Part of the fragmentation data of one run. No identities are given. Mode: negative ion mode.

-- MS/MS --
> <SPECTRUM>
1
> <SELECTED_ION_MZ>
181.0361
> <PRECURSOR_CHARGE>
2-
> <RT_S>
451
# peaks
181.036 ; intensité 999
138.030 ; intensité 142
96.019 ; intensité 21
83.024 ; intensité 20
110.035 ; intensité 18
69.008 ; intensité 18
166.013 ; intensité 17
123.006 ; intensité 14
122.023 ; intensité 7
155.425 ; intensité 7

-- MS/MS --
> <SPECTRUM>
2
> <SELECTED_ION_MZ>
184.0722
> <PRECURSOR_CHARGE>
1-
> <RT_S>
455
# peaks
140.082 ; intensité 999
184.072 ; intensité 87
125.059 ; intensité 62
124.040 ; intensité 52
94.029 ; intensité 50
110.035 ; intensité 31
122.023 ; intensité 30

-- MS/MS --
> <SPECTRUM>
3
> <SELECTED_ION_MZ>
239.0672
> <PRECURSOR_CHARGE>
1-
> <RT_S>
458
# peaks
124.040 ; intensité 999
94.029 ; intensité 264
66.034 ; intensité 127
114.019 ; intensité 114
239.068 ; intensité 108

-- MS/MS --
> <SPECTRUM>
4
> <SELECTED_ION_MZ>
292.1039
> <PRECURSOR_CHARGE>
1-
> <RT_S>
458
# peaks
89.023 ; intensité 999
142.050 ; intensité 147
83.013 ; intensité 69
55.018 ; intensité 23
140.034 ; intensité 22
58.028 ; intensité 21

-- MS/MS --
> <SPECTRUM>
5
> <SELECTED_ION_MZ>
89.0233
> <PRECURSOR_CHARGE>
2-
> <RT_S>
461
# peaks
89.023 ; intensité 999
82.984 ; intensité 19
87.008 ; intensité 18
75.953 ; intensité 15
107.880 ; intensité 14
71.012 ; intensité 13
57.550 ; intensité 12
71.517 ; intensité 12
69.969 ; intensité 12

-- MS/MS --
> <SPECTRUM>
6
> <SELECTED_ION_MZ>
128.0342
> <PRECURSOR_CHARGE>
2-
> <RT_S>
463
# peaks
128.035 ; intensité 999
79.276 ; intensité 12
133.542 ; intensité 11
82.029 ; intensité 11
107.874 ; intensité 10
96.221 ; intensité 10
86.844 ; intensité 10
79.297 ; intensité 10
75.865 ; intensité 10
86.764 ; intensité 9

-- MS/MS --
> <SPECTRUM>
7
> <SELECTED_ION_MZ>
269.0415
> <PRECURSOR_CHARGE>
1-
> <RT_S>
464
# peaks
61.987 ; intensité 999
206.046 ; intensité 141
162.056 ; intensité 35

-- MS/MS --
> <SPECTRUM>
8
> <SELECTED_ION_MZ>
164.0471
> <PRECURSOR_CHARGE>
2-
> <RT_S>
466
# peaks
283.098 ; intensité 999
135.044 ; intensité 592
269.082 ; intensité 411
59.013 ; intensité 409
239.108 ; intensité 405
119.049 ; intensité 291
211.076 ; intensité 237
134.036 ; intensité 230
164.046 ; intensité 219
121.029 ; intensité 175

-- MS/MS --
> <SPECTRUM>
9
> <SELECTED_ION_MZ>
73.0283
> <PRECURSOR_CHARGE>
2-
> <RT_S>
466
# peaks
73.028 ; intensité 999
78.362 ; intensité 6
81.937 ; intensité 6
81.897 ; intensité 5

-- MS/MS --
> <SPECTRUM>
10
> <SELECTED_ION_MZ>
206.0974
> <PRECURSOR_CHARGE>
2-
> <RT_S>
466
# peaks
162.056 ; intensité 999
160.040 ; intensité 670
147.032 ; intensité 162
188.035 ; intensité 70
132.045 ; intensité 64
118.029 ; intensité 58
134.060 ; intensité 57
120.045 ; intensité 53
159.032 ; intensité 39
144.045 ; intensité 31

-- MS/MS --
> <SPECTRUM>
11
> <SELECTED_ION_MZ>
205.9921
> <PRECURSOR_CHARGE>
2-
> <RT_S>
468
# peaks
162.055 ; intensité 999
160.040 ; intensité 513
147.032 ; intensité 174
188.035 ; intensité 73
132.045 ; intensité 65
134.060 ; intensité 63
120.045 ; intensité 58
118.029 ; intensité 52
144.045 ; intensité 30
159.032 ; intensité 28

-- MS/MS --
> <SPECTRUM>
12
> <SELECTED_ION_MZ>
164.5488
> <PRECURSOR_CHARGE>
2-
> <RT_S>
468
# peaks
284.101 ; intensité 999
270.086 ; intensité 432
59.013 ; intensité 335
240.112 ; intensité 299
135.045 ; intensité 298
164.549 ; intensité 263
136.047 ; intensité 244
119.049 ; intensité 218
149.009 ; intensité 154
212.079 ; intensité 146

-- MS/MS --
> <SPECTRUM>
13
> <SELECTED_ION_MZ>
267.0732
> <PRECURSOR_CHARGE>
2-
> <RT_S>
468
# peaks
135.030 ; intensité 999
267.074 ; intensité 984
92.024 ; intensité 137
108.019 ; intensité 118
126.030 ; intensité 54

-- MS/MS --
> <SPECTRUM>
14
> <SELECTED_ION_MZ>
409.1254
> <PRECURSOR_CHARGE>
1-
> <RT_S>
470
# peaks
202.072 ; intensité 999
206.046 ; intensité 63
84.044 ; intensité 52

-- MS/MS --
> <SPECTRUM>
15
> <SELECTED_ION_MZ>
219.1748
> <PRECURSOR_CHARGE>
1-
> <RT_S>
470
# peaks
219.175 ; intensité 999
81.879 ; intensité 7
183.871 ; intensité 6
133.065 ; intensité 6
114.963 ; intensité 6
203.142 ; intensité 5

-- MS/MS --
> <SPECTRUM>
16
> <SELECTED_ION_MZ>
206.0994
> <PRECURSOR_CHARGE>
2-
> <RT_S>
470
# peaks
162.056 ; intensité 999
160.040 ; intensité 403
147.032 ; intensité 156
188.035 ; intensité 77
118.029 ; intensité 59
132.045 ; intensité 51
120.045 ; intensité 49
134.060 ; intensité 49
144.045 ; intensité 28

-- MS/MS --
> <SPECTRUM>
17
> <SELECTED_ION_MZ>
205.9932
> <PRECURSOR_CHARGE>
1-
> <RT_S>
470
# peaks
162.056 ; intensité 999
160.040 ; intensité 413
147.032 ; intensité 145
188.035 ; intensité 77
134.060 ; intensité 52
118.029 ; intensité 49
120.045 ; intensité 49
132.045 ; intensité 48
144.045 ; intensité 26

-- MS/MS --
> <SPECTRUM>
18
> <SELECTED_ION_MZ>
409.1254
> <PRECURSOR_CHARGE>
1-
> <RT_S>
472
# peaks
202.072 ; intensité 999
84.044 ; intensité 72
206.046 ; intensité 63
59.013 ; intensité 22
162.056 ; intensité 20

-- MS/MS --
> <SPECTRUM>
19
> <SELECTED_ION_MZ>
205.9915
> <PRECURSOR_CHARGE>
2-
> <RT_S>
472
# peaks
162.056 ; intensité 999
160.040 ; intensité 341
147.032 ; intensité 147
188.035 ; intensité 74
134.060 ; intensité 51
120.045 ; intensité 47
118.029 ; intensité 45
132.045 ; intensité 43
144.045 ; intensité 22

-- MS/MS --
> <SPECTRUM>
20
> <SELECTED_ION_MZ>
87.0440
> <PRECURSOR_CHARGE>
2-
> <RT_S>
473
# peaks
87.044 ; intensité 999
70.699 ; intensité 27
79.310 ; intensité 24
75.866 ; intensité 23
84.012 ; intensité 21
50.935 ; intensité 19
82.821 ; intensité 18
63.601 ; intensité 17

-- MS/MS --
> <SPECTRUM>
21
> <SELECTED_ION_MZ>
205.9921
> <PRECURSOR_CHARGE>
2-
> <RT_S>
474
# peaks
162.056 ; intensité 999
160.040 ; intensité 297
147.032 ; intensité 127
188.035 ; intensité 76
118.029 ; intensité 45
120.045 ; intensité 44
134.060 ; intensité 43
132.045 ; intensité 37

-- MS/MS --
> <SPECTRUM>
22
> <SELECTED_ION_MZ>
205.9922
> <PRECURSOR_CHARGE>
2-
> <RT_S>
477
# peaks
162.056 ; intensité 999
160.040 ; intensité 295
147.032 ; intensité 158
188.035 ; intensité 74
118.029 ; intensité 61
134.060 ; intensité 61
120.045 ; intensité 59
132.045 ; intensité 47
144.045 ; intensité 25

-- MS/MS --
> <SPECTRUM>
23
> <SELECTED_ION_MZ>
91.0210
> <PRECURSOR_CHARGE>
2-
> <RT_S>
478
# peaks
74.990 ; intensité 999
93.000 ; intensité 701
91.021 ; intensité 181
59.966 ; intensité 112
59.013 ; intensité 55
75.961 ; intensité 54

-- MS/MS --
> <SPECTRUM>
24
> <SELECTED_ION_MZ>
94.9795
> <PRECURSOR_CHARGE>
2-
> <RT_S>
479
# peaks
76.969 ; intensité 999
94.980 ; intensité 400

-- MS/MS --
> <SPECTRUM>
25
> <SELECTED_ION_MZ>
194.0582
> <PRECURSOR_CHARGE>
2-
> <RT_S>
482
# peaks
126.031 ; intensité 999
94.029 ; intensité 846
148.052 ; intensité 209
285.113 ; intensité 151
149.060 ; intensité 135
221.082 ; intensité 126
329.104 ; intensité 124
164.083 ; intensité 69
163.076 ; intensité 66
235.098 ; intensité 59

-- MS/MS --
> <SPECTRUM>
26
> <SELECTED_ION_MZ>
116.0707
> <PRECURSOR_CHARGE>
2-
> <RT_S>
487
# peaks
116.071 ; intensité 999
133.245 ; intensité 43
82.835 ; intensité 42
75.655 ; intensité 39
66.613 ; intensité 38
107.895 ; intensité 38
82.685 ; intensité 38
77.947 ; intensité 37
82.863 ; intensité 36
121.795 ; intensité 33

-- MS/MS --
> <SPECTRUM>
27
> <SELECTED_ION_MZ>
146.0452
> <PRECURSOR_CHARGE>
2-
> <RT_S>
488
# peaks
74.024 ; intensité 999
116.034 ; intensité 431
84.044 ; intensité 376
146.045 ; intensité 318
98.023 ; intensité 160
104.034 ; intensité 105
70.029 ; intensité 85
121.789 ; intensité 76
79.093 ; intensité 72
75.667 ; intensité 66

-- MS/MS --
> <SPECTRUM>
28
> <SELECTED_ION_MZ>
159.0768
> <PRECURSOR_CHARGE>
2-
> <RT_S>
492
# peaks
159.077 ; intensité 999
88.039 ; intensité 424
115.087 ; intensité 271
115.076 ; intensité 216
87.055 ; intensité 52
116.071 ; intensité 48
98.060 ; intensité 44
72.044 ; intensité 18
107.881 ; intensité 13
81.973 ; intensité 13

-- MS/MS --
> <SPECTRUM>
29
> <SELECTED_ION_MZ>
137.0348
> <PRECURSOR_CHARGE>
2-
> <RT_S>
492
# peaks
93.045 ; intensité 999
137.035 ; intensité 168
82.517 ; intensité 22
66.034 ; intensité 21
86.396 ; intensité 21

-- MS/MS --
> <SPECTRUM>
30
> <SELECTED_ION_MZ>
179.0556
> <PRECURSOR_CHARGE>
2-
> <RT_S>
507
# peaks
179.056 ; intensité 999
89.023 ; intensité 375
161.045 ; intensité 147
73.028 ; intensité 129
59.013 ; intensité 66
71.013 ; intensité 61
133.050 ; intensité 41
80.964 ; intensité 39
99.044 ; intensité 31
87.008 ; intensité 23

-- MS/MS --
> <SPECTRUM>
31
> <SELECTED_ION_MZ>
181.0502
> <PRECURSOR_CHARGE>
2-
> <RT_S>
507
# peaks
137.060 ; intensité 999
95.049 ; intensité 202
83.049 ; intensité 36
181.049 ; intensité 27
59.013 ; intensité 23

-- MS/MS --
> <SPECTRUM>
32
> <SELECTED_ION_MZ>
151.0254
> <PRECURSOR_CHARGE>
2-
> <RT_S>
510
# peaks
151.026 ; intensité 999
108.019 ; intensité 230
126.030 ; intensité 16
155.444 ; intensité 5

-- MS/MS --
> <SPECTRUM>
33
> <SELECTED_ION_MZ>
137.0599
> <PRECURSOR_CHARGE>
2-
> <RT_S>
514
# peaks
137.060 ; intensité 999
95.049 ; intensité 315
135.044 ; intensité 43
57.033 ; intensité 22
122.036 ; intensité 9
93.045 ; intensité 8
107.874 ; intensité 8
155.547 ; intensité 8
77.945 ; intensité 8
82.559 ; intensité 7

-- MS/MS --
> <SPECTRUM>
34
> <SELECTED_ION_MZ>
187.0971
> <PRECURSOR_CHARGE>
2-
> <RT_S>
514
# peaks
187.097 ; intensité 999
125.096 ; intensité 903
87.008 ; intensité 178
75.008 ; intensité 165
101.024 ; intensité 60
72.992 ; intensité 51
99.044 ; intensité 43
73.029 ; intensité 42
85.028 ; intensité 34
123.080 ; intensité 34

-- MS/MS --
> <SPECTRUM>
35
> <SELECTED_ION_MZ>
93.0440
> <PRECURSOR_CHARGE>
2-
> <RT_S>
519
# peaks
71.013 ; intensité 999
76.986 ; intensité 528
59.984 ; intensité 277
94.997 ; intensité 235
79.060 ; intensité 179
107.880 ; intensité 175
86.362 ; intensité 170
75.756 ; intensité 167
82.692 ; intensité 167
74.989 ; intensité 167

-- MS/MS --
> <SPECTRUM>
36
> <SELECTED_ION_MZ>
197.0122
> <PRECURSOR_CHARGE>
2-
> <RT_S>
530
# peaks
80.964 ; intensité 999
197.012 ; intensité 587
153.091 ; intensité 30
79.956 ; intensité 25

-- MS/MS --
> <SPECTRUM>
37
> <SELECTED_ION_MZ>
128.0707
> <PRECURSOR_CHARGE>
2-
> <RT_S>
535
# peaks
128.071 ; intensité 999
75.607 ; intensité 12
69.435 ; intensité 9
82.573 ; intensité 8
77.946 ; intensité 8
82.636 ; intensité 8
82.720 ; intensité 8
133.322 ; intensité 8
75.553 ; intensité 7
82.631 ; intensité 7

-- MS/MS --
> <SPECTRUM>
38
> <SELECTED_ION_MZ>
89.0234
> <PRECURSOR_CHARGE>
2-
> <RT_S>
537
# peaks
89.023 ; intensité 999
59.013 ; intensité 29
71.013 ; intensité 28
78.809 ; intensité 20
75.418 ; intensité 19
69.287 ; intensité 18
69.256 ; intensité 18
86.365 ; intensité 17
78.803 ; intensité 17
75.343 ; intensité 16

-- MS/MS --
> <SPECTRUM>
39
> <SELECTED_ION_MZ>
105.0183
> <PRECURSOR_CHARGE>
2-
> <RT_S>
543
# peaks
105.018 ; intensité 999
72.992 ; intensité 329
75.008 ; intensité 273
59.013 ; intensité 106
86.365 ; intensité 14
82.649 ; intensité 10
70.698 ; intensité 10
107.881 ; intensité 10
103.003 ; intensité 10
79.024 ; intensité 9

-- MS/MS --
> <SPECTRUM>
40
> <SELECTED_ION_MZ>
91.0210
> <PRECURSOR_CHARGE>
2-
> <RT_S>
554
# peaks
74.990 ; intensité 999
93.000 ; intensité 736
91.021 ; intensité 195
59.966 ; intensité 123
75.961 ; intensité 47
59.013 ; intensité 24

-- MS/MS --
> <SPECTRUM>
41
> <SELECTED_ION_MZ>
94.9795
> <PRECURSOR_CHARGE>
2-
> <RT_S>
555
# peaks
76.969 ; intensité 999
94.980 ; intensité 467

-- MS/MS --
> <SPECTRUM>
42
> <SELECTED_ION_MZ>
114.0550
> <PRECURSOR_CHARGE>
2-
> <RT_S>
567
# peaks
114.055 ; intensité 999
133.421 ; intensité 24
81.766 ; intensité 23
107.883 ; intensité 19
85.887 ; intensité 19
94.444 ; intensité 18
77.944 ; intensité 18
117.448 ; intensité 17
98.872 ; intensité 17
63.840 ; intensité 17

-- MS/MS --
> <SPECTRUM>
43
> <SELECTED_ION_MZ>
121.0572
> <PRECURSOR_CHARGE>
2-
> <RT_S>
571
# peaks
121.057 ; intensité 999
77.941 ; intensité 238
155.576 ; intensité 230
107.876 ; intensité 217
86.543 ; intensité 209
141.091 ; intensité 209
75.621 ; intensité 206
96.223 ; intensité 206
133.382 ; intensité 202
71.013 ; intensité 190

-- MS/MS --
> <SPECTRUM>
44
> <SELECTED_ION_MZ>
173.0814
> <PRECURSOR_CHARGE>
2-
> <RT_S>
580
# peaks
173.081 ; intensité 999
111.081 ; intensité 955
83.049 ; intensité 70
129.091 ; intensité 49
109.065 ; intensité 29

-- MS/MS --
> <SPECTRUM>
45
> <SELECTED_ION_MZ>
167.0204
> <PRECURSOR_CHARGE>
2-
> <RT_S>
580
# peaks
167.021 ; intensité 999
124.014 ; intensité 248
96.019 ; intensité 46
69.008 ; intensité 29
142.024 ; intensité 14
97.003 ; intensité 13
183.705 ; intensité 7
75.614 ; intensité 6
79.956 ; intensité 5

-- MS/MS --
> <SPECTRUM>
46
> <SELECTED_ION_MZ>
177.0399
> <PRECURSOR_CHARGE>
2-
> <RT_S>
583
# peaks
85.029 ; intensité 999
72.992 ; intensité 539
159.029 ; intensité 536
129.019 ; intensité 496
97.029 ; intensité 300
177.040 ; intensité 187
87.044 ; intensité 76
57.033 ; intensité 74
147.029 ; intensité 62
73.028 ; intensité 62

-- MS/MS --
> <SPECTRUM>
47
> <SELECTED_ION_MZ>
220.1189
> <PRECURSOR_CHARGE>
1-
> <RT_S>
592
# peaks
60.992 ; intensité 999
99.044 ; intensité 224
158.118 ; intensité 136
128.071 ; intensité 38

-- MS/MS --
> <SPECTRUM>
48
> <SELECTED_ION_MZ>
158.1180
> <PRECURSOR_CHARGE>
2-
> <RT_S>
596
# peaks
158.118 ; intensité 999
114.055 ; intensité 92
71.013 ; intensité 34
128.071 ; intensité 10
133.273 ; intensité 9
82.463 ; intensité 9
155.449 ; intensité 8
96.226 ; intensité 8
58.936 ; intensité 7
77.943 ; intensité 7

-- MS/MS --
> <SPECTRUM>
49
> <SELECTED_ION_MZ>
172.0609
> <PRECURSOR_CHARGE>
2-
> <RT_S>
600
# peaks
172.061 ; intensité 999
128.071 ; intensité 554
126.055 ; intensité 42
155.758 ; intensité 12

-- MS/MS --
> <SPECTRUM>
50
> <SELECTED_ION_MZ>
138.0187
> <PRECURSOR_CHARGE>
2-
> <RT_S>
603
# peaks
94.029 ; intensité 999
138.019 ; intensité 265
66.034 ; intensité 89

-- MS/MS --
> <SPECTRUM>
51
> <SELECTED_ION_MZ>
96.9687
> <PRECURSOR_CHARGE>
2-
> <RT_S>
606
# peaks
78.966 ; intensité 999
60.992 ; intensité 749
76.969 ; intensité 427
78.973 ; intensité 134
94.979 ; intensité 87
86.363 ; intensité 79
107.876 ; intensité 79
75.457 ; intensité 75
70.694 ; intensité 72
78.906 ; intensité 62

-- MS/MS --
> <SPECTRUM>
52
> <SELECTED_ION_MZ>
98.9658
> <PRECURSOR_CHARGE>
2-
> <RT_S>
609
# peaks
60.992 ; intensité 999
107.880 ; intensité 217
58.938 ; intensité 208
77.945 ; intensité 169
79.267 ; intensité 162
96.227 ; intensité 160
72.645 ; intensité 142
57.582 ; intensité 140
75.854 ; intensité 139
66.680 ; intensité 135

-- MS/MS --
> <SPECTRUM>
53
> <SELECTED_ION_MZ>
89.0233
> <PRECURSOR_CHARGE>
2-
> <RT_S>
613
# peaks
89.023 ; intensité 999
87.007 ; intensité 23
71.013 ; intensité 19
86.365 ; intensité 17
85.890 ; intensité 15
59.013 ; intensité 15
59.988 ; intensité 15
107.883 ; intensité 15
64.417 ; intensité 14
104.414 ; intensité 14

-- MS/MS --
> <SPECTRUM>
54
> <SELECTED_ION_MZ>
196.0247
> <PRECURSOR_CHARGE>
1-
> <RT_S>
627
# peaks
152.035 ; intensité 999
108.045 ; intensité 973
196.025 ; intensité 375
152.070 ; intensité 35
66.033 ; intensité 27

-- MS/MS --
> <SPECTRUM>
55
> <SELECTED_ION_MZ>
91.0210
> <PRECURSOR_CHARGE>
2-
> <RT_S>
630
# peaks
74.990 ; intensité 999
93.000 ; intensité 696
91.021 ; intensité 180
59.966 ; intensité 120
75.961 ; intensité 51
59.013 ; intensité 25

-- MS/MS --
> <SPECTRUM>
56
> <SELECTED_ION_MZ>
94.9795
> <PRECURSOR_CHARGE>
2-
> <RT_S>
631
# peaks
76.969 ; intensité 999
94.980 ; intensité 423

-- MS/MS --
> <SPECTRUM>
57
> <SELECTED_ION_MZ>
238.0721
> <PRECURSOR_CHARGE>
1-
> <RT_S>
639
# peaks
94.029 ; intensité 999
194.081 ; intensité 29

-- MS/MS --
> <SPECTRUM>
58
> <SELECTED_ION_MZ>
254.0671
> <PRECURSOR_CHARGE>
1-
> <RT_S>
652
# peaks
124.040 ; intensité 999
254.068 ; intensité 367
94.029 ; intensité 320
210.077 ; intensité 174
66.034 ; intensité 133
236.056 ; intensité 40
138.056 ; intensité 35

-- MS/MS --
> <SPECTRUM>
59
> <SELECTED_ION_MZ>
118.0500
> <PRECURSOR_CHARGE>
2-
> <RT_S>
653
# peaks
74.024 ; intensité 999
72.008 ; intensité 665
118.050 ; intensité 425
75.716 ; intensité 82
82.776 ; intensité 58
133.402 ; intensité 58
86.670 ; intensité 57
107.878 ; intensité 55
77.944 ; intensité 54
75.712 ; intensité 51

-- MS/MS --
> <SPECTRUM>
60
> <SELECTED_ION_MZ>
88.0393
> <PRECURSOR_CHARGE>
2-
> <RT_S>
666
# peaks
88.039 ; intensité 999
75.560 ; intensité 21
78.955 ; intensité 20
107.874 ; intensité 19
69.391 ; intensité 18
75.580 ; intensité 17
75.467 ; intensité 16
72.448 ; intensité 16
75.584 ; intensité 16
66.653 ; intensité 16

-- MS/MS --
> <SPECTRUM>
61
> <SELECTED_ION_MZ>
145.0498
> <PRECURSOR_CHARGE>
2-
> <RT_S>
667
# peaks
101.060 ; intensité 999
145.050 ; intensité 461
83.049 ; intensité 170
127.039 ; intensité 60
155.514 ; intensité 53
79.146 ; intensité 45
90.818 ; intensité 44
82.749 ; intensité 42
133.330 ; intensité 40
86.645 ; intensité 38

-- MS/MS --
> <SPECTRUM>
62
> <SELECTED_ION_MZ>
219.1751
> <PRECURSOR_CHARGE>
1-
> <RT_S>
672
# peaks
219.176 ; intensité 999
78.957 ; intensité 7
107.880 ; intensité 6
78.915 ; intensité 6
133.065 ; intensité 6

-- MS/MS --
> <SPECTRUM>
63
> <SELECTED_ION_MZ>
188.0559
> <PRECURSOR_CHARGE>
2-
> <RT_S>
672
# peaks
128.035 ; intensité 999
188.056 ; intensité 732
102.055 ; intensité 643
170.046 ; intensité 490
144.066 ; intensité 427
59.013 ; intensité 313
98.024 ; intensité 175
100.076 ; intensité 134
88.039 ; intensité 125
146.045 ; intensité 75

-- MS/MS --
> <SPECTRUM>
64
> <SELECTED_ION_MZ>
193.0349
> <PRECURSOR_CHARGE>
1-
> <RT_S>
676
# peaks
72.992 ; intensité 999
113.023 ; intensité 826
59.013 ; intensité 811
71.013 ; intensité 474
193.035 ; intensité 352
85.029 ; intensité 341
101.024 ; intensité 317
89.023 ; intensité 294
103.003 ; intensité 286
73.028 ; intensité 252

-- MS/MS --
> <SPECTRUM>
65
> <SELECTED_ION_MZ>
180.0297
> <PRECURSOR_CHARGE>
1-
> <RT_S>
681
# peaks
136.040 ; intensité 999
92.050 ; intensité 143
180.030 ; intensité 80

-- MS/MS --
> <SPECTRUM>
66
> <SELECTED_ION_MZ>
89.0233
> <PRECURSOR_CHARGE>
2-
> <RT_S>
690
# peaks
89.023 ; intensité 999
71.013 ; intensité 23
87.008 ; intensité 22
59.013 ; intensité 20
86.356 ; intensité 15
72.572 ; intensité 14
75.688 ; intensité 13
66.658 ; intensité 12
69.643 ; intensité 12
75.442 ; intensité 12

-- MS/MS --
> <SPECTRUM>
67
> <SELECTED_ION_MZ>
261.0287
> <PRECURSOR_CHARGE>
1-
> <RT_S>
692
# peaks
261.029 ; intensité 999
96.959 ; intensité 515
71.013 ; intensité 27
59.013 ; intensité 19
101.023 ; intensité 14
79.956 ; intensité 12

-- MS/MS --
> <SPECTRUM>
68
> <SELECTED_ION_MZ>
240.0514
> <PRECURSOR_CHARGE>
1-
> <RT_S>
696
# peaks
124.040 ; intensité 999
94.029 ; intensité 345
115.003 ; intensité 217
240.052 ; intensité 190
66.034 ; intensité 126
196.061 ; intensité 44
71.013 ; intensité 43

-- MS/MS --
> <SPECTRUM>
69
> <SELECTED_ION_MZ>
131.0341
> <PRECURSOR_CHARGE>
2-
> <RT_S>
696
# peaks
87.044 ; intensité 999
131.034 ; intensité 410
113.023 ; intensité 73
121.786 ; intensité 20

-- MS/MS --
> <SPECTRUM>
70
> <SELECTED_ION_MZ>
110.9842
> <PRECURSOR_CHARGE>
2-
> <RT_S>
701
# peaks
78.958 ; intensité 999
110.984 ; intensité 44

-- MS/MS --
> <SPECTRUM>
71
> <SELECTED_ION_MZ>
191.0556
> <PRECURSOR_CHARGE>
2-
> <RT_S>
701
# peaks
191.056 ; intensité 999
173.045 ; intensité 610
129.055 ; intensité 227
101.023 ; intensité 193
131.034 ; intensité 181
129.018 ; intensité 163
71.049 ; intensité 91
57.033 ; intensité 65
87.008 ; intensité 56
99.044 ; intensité 54

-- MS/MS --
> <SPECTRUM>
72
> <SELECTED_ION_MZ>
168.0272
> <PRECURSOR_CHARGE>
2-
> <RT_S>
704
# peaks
168.027 ; intensité 999
100.040 ; intensité 294
140.032 ; intensité 50
133.394 ; intensité 30
183.825 ; intensité 17
155.592 ; intensité 14
98.024 ; intensité 12
70.697 ; intensité 12
75.682 ; intensité 11
79.264 ; intensité 11

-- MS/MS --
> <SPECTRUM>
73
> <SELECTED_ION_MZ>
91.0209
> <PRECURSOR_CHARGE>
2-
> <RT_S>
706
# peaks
74.990 ; intensité 999
93.000 ; intensité 720
91.021 ; intensité 176
59.966 ; intensité 105
75.961 ; intensité 54

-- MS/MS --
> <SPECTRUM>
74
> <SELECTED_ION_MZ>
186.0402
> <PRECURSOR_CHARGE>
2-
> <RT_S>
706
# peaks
142.050 ; intensité 999
186.041 ; intensité 644
114.055 ; intensité 25

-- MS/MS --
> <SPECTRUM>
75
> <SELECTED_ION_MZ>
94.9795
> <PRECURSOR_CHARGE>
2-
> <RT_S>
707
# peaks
76.969 ; intensité 999
94.980 ; intensité 433

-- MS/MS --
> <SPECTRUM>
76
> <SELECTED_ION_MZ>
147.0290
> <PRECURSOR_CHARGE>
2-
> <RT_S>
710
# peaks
75.008 ; intensité 999
147.029 ; intensité 766
89.023 ; intensité 709
103.039 ; intensité 503
103.058 ; intensité 452
129.038 ; intensité 330
102.055 ; intensité 136
87.008 ; intensité 119
85.028 ; intensité 86
71.012 ; intensité 76

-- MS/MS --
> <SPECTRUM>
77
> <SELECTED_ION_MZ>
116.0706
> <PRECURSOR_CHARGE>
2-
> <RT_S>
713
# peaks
116.071 ; intensité 999
107.886 ; intensité 44
75.455 ; intensité 37
133.311 ; intensité 35
86.366 ; intensité 33
75.544 ; intensité 32
58.939 ; intensité 30
75.590 ; intensité 29
75.594 ; intensité 29
82.461 ; intensité 29

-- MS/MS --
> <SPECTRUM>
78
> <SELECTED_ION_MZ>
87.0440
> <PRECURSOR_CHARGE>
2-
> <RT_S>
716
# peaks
87.044 ; intensité 999
75.470 ; intensité 62
72.269 ; intensité 53
69.418 ; intensité 50
96.222 ; intensité 48
82.620 ; intensité 47
78.988 ; intensité 47
72.444 ; intensité 45
75.537 ; intensité 43
75.444 ; intensité 43

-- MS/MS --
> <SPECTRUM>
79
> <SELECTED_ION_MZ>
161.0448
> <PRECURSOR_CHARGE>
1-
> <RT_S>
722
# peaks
161.045 ; intensité 999
143.034 ; intensité 503
117.055 ; intensité 357
99.044 ; intensité 213
71.049 ; intensité 207
101.024 ; intensité 90
115.039 ; intensité 83
73.029 ; intensité 69
59.013 ; intensité 61
71.013 ; intensité 60

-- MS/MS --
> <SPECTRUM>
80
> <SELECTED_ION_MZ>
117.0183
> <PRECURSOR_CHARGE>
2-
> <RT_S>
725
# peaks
73.028 ; intensité 999
117.018 ; intensité 71
78.988 ; intensité 29
133.381 ; intensité 29
107.874 ; intensité 25
55.018 ; intensité 25
86.815 ; intensité 22
75.799 ; intensité 21
105.210 ; intensité 21
82.637 ; intensité 21

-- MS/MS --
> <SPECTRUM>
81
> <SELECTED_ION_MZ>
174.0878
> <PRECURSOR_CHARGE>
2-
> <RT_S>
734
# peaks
131.082 ; intensité 999
88.039 ; intensité 75
130.051 ; intensité 48
128.034 ; intensité 43
174.087 ; intensité 26

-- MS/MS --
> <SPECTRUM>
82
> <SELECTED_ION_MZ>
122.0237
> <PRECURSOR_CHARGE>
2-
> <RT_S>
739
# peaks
122.024 ; intensité 999
94.029 ; intensité 510
78.034 ; intensité 290
133.670 ; intensité 105
107.877 ; intensité 96
78.330 ; intensité 87
78.292 ; intensité 83
78.325 ; intensité 78
85.658 ; intensité 77
85.743 ; intensité 75

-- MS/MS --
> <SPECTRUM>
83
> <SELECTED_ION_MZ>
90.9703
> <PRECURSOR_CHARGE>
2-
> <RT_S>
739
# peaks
74.990 ; intensité 999
93.000 ; intensité 687
90.970 ; intensité 168
59.966 ; intensité 108
75.961 ; intensité 34
59.013 ; intensité 22

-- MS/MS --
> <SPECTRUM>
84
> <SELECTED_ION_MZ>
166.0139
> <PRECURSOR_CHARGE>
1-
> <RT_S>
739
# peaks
122.024 ; intensité 999
79.956 ; intensité 130
166.014 ; intensité 65
78.034 ; intensité 45
94.029 ; intensité 38

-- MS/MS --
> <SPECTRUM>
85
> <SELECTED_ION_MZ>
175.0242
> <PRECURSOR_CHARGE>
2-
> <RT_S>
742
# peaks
87.008 ; intensité 999
87.044 ; intensité 283
132.086 ; intensité 275
113.023 ; intensité 107
69.034 ; intensité 91
131.082 ; intensité 84
175.024 ; intensité 73
157.013 ; intensité 49
131.034 ; intensité 36

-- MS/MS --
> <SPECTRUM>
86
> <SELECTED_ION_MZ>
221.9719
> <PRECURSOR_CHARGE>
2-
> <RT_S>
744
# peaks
221.972 ; intensité 999
195.993 ; intensité 590
99.971 ; intensité 230
90.970 ; intensité 225
149.987 ; intensité 144
239.983 ; intensité 26
76.018 ; intensité 25
177.982 ; intensité 24
165.982 ; intensité 14

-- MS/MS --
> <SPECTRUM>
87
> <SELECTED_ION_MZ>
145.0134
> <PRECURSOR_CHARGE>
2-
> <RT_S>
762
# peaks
101.024 ; intensité 999
75.126 ; intensité 126
94.577 ; intensité 125
82.117 ; intensité 123
101.059 ; intensité 122
75.131 ; intensité 116
56.994 ; intensité 114
107.876 ; intensité 108
75.045 ; intensité 107
77.941 ; intensité 104

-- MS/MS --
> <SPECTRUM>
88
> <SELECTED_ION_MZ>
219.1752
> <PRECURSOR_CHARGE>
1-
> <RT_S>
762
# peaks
219.176 ; intensité 999
74.946 ; intensité 11
81.938 ; intensité 10
175.061 ; intensité 10
157.050 ; intensité 10
75.101 ; intensité 10
82.086 ; intensité 9
85.952 ; intensité 9
77.942 ; intensité 8
211.916 ; intensité 7

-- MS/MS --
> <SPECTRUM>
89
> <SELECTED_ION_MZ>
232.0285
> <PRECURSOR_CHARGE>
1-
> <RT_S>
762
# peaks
116.017 ; intensité 999
128.017 ; intensité 445
82.029 ; intensité 133
102.985 ; intensité 80

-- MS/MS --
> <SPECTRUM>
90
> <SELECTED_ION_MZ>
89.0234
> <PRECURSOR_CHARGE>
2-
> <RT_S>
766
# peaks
89.023 ; intensité 999
71.012 ; intensité 22
70.694 ; intensité 14
90.955 ; intensité 12
77.891 ; intensité 11
59.013 ; intensité 10
77.856 ; intensité 10
69.592 ; intensité 10
69.387 ; intensité 10
75.601 ; intensité 10

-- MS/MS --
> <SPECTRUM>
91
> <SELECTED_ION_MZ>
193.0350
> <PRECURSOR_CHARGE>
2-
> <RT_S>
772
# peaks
72.992 ; intensité 999
113.023 ; intensité 844
59.013 ; intensité 779
71.013 ; intensité 514
193.035 ; intensité 505
85.029 ; intensité 408
89.024 ; intensité 265
101.023 ; intensité 241
103.003 ; intensité 228
73.028 ; intensité 210

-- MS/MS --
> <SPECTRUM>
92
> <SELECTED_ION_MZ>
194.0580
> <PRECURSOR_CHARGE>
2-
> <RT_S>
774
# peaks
59.013 ; intensité 999
194.058 ; intensité 670
164.047 ; intensité 94
183.604 ; intensité 84
133.230 ; intensité 81
158.047 ; intensité 65
96.221 ; intensité 62
107.875 ; intensité 61
72.992 ; intensité 60
114.026 ; intensité 60

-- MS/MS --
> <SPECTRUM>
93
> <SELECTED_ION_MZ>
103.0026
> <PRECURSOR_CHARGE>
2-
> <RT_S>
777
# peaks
59.013 ; intensité 999
103.002 ; intensité 43
86.367 ; intensité 39
72.353 ; intensité 37
89.240 ; intensité 35
77.948 ; intensité 34
75.490 ; intensité 34
107.884 ; intensité 33
82.586 ; intensité 32
75.650 ; intensité 29

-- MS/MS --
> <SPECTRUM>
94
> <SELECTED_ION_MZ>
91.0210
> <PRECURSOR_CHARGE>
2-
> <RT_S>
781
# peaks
74.990 ; intensité 999
93.000 ; intensité 679
91.021 ; intensité 158
59.966 ; intensité 118
75.961 ; intensité 39
59.013 ; intensité 26

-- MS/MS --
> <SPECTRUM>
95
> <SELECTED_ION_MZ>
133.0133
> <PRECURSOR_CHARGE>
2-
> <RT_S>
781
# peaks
115.003 ; intensité 999
133.013 ; intensité 495
71.013 ; intensité 463
72.992 ; intensité 108
89.023 ; intensité 69
86.361 ; intensité 26
107.878 ; intensité 23
75.612 ; intensité 21
82.806 ; intensité 20

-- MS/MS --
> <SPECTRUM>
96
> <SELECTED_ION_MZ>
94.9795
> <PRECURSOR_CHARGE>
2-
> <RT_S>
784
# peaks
76.969 ; intensité 999
94.980 ; intensité 437

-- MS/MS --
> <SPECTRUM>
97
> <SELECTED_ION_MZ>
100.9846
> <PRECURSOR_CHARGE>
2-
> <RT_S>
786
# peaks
56.995 ; intensité 999
60.992 ; intensité 522
78.652 ; intensité 53
75.298 ; intensité 52
82.357 ; intensité 52
75.272 ; intensité 51
82.270 ; intensité 50
75.378 ; intensité 48
77.889 ; intensité 46
107.879 ; intensité 45

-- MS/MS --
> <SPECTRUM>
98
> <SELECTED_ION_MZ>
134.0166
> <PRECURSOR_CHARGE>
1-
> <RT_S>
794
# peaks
116.006 ; intensité 999
134.017 ; intensité 415
72.016 ; intensité 239
71.012 ; intensité 145
73.995 ; intensité 59
79.009 ; intensité 40
107.878 ; intensité 39
82.875 ; intensité 31
64.043 ; intensité 29
57.933 ; intensité 27

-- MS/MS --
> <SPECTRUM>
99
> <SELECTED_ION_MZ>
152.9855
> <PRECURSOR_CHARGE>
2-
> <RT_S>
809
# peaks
80.964 ; intensité 999
152.986 ; intensité 775
71.013 ; intensité 111
79.956 ; intensité 30
134.975 ; intensité 27

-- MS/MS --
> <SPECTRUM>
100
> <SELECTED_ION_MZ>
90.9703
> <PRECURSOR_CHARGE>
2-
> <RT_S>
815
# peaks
74.990 ; intensité 999
93.000 ; intensité 725
90.970 ; intensité 154
59.966 ; intensité 113
75.961 ; intensité 41
59.012 ; intensité 24

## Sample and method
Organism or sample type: Homo sapiens
MS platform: Thermo Q Exactive HF hybrid Orbitrap
Material: feces
Clinical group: not peanut allergic (tolerant)
Sample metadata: chromatography: HILIC; SeQuant ZIC-pHILIC (150 x 2.1 mm,5um); allergic infant: Tolerant 8 yrs
Title: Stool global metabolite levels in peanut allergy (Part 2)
